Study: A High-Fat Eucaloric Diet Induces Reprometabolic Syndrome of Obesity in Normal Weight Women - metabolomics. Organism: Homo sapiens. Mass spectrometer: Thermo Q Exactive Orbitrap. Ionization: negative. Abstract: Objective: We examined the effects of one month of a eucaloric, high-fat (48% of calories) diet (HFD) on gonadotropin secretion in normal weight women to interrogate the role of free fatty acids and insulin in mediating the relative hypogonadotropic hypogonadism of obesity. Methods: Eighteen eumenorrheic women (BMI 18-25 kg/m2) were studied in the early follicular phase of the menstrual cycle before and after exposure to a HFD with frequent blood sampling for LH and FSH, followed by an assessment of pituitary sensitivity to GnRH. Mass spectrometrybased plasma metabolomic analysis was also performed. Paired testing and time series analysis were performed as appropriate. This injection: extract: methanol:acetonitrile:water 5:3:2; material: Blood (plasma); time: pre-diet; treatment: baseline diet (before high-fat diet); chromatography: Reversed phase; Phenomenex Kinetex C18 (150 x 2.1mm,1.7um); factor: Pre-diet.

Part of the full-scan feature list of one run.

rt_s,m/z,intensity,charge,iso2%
253,194.057,5.0e4,-,-
253,181.072,4.4e4,-,-
253,256.946,4.4e4,-,-
253,167.045,3.8e4,-,-
253,198.905,3.0e4,-,-
253,188.046,2.2e4,-,-
253,153.913,1.9e4,-,-
253,138.030,1.3e5,-,-
253,116.924,9.5e4,-,-
253,123.038,4.0e4,-,-
253,221.068,3.4e4,-,-
254,161.893,3.6e5,-,-
254,135.019,1.1e5,-,-
254,209.961,1.0e5,-,-
254,152.970,9.8e4,-,-
254,168.041,5.3e4,-,-
254,212.937,4.1e4,-,-
254,123.030,3.3e4,-,-
254,125.928,2.5e4,-,-
254,112.998,2.4e4,-,-
254,276.897,1.9e4,-,-
254,182.056,5.5e4,-,-
255,94.003,5.5e4,-,-
255,208.072,3.8e4,-,-
255,96.027,2.6e4,-,-
255,126.038,2.6e4,-,-
255,77.013,2.5e4,-,-
256,258.923,2.1e4,-,-
256,156.077,1.9e4,-,-
256,234.886,1.7e4,-,-
256,272.938,1.7e4,-,-
256,116.934,2.8e4,-,-
256,173.056,2.0e4,-,-
256,233.867,1.7e4,-,-
256,220.996,1.6e4,-,-
257,160.976,1.9e5,-,-
257,132.981,5.3e4,-,-
257,218.006,4.9e4,-,-
257,150.937,4.9e4,-,-
257,252.970,4.4e4,-,-
257,256.911,3.0e4,-,-
257,209.068,3.0e4,-,-
257,256.866,2.1e4,-,-
257,136.039,2.1e4,-,-
257,110.071,1.8e4,-,-
257,150.889,2.1e4,-,-
257,145.086,1.7e4,-,-
257,190.928,1.4e4,-,-
258,238.954,8.3e4,-,-
258,214.896,2.4e4,-,-
258,146.960,1.4e5,-,-
258,168.948,3.3e4,-,-
258,270.927,2.7e4,-,-
258,197.067,2.1e4,-,-
258,185.046,1.5e4,-,-
258,161.012,1.4e4,-,-
259,83.026,3.1e4,-,-
259,232.869,1.7e4,-,-
259,228.915,1.6e4,-,-
259,160.062,1.7e4,-,-
260,224.938,7.9e4,-,-
260,203.990,4.2e4,-,-
260,100.925,1.9e4,-,-
260,253.988,1.8e4,-,-
260,219.851,1.7e4,-,-
260,178.932,3.6e4,-,-
260,260.902,3.0e4,-,-
260,200.880,2.3e4,-,-
260,258.943,2.3e4,-,-
260,198.078,1.3e4,-,-
260,166.025,1.3e4,-,-
260,176.057,1.6e4,-,-
261,196.943,3.9e4,-,-
262,118.965,7.1e4,-,-
262,117.931,2.6e4,-,-
262,192.948,1.9e4,-,-
262,101.932,1.6e4,-,-
262,260.818,1.5e4,-,-
262,116.936,1.3e4,-,-
262,219.088,1.4e4,-,-
262,66.016,1.3e4,-,-
262,256.866,1.2e4,-,-
262,269.983,1.5e4,-,-
262,208.940,1.3e4,-,-
263,94.982,1.8e4,-,-
263,194.939,1.8e4,-,-
263,196.910,1.3e4,-,-
264,223.083,1.5e4,-,-
264,183.052,1.4e4,-,-
264,185.056,1.4e4,-,-
264,181.966,1.3e4,-,-
264,258.906,1.3e4,-,-
265,139.943,1.9e4,-,-
265,182.961,1.3e4,-,-
265,201.858,1.3e4,-,-
265,110.071,1.2e4,-,-
265,134.896,2.3e4,-,-
265,316.779,1.9e4,-,-
265,256.866,1.7e4,-,-
265,247.886,1.6e4,-,-
265,172.885,2.8e4,-,-
267,99.990,2.6e4,-,-
268,90.970,3.3e4,-,-
268,116.941,1.6e4,-,-
268,197.067,1.4e4,-,-
268,155.007,1.4e4,-,-
268,285.990,1.4e4,-,-
268,269.983,1.2e4,-,-
268,174.067,1.2e4,-,-
268,165.018,1.6e4,-,-
268,92.973,1.6e4,-,-
268,117.931,1.6e4,-,-
268,172.965,1.4e4,-,-
269,254.865,1.5e4,-,-
271,272.861,1.6e4,-,-
271,198.052,1.5e4,-,-
271,80.000,1.6e4,-,-
271,146.045,1.2e4,-,-
272,118.003,2.0e4,-,-
272,159.030,1.4e4,-,-
272,146.071,1.3e4,-,-
273,161.011,1.3e4,-,-
273,122.035,3.2e5,-,-
273,115.002,2.0e4,-,-
273,109.014,1.4e4,-,-
273,270.860,1.4e4,-,-
273,199.919,1.4e4,-,-
274,165.018,1.4e4,-,-
276,155.056,1.2e4,-,-
277,116.961,2.0e4,-,-
277,118.003,1.6e4,-,-
277,186.051,1.4e4,-,-
277,311.014,1.2e4,-,-
278,171.498,1.3e4,-,-
279,258.923,1.3e4,-,-
280,118.926,2.4e5,-,-
280,172.964,1.5e4,-,-
280,156.029,1.3e4,-,-
280,253.988,1.3e4,-,-
280,203.067,1.3e4,-,-
280,169.025,1.3e4,-,-
280,185.056,1.2e4,-,-
280,142.974,2.3e4,-,-
280,176.075,1.2e4,-,-
282,117.931,1.5e4,-,-
282,247.886,1.2e4,-,-
282,150.946,1.2e4,-,-
283,118.926,2.1e5,-,-
283,172.997,1.3e4,-,-
283,89.034,1.2e4,-,-
283,187.097,1.5e4,-,-
285,197.067,1.3e4,-,-
285,100.998,2.1e5,-,-
285,80.000,2.2e4,-,-
287,172.965,1.5e4,-,-
287,183.052,1.3e4,-,-
288,118.926,2.4e5,-,-
288,350.861,1.2e4,-,-
289,176.075,1.3e4,-,-
292,117.931,1.5e4,-,-
293,160.024,1.2e4,-,-
293,172.997,1.2e4,-,-
294,100.022,1.5e4,-,-
294,172.951,1.2e4,-,-
296,118.926,2.3e5,-,-
298,340.796,1.3e4,-,-
300,118.926,2.6e5,-,-
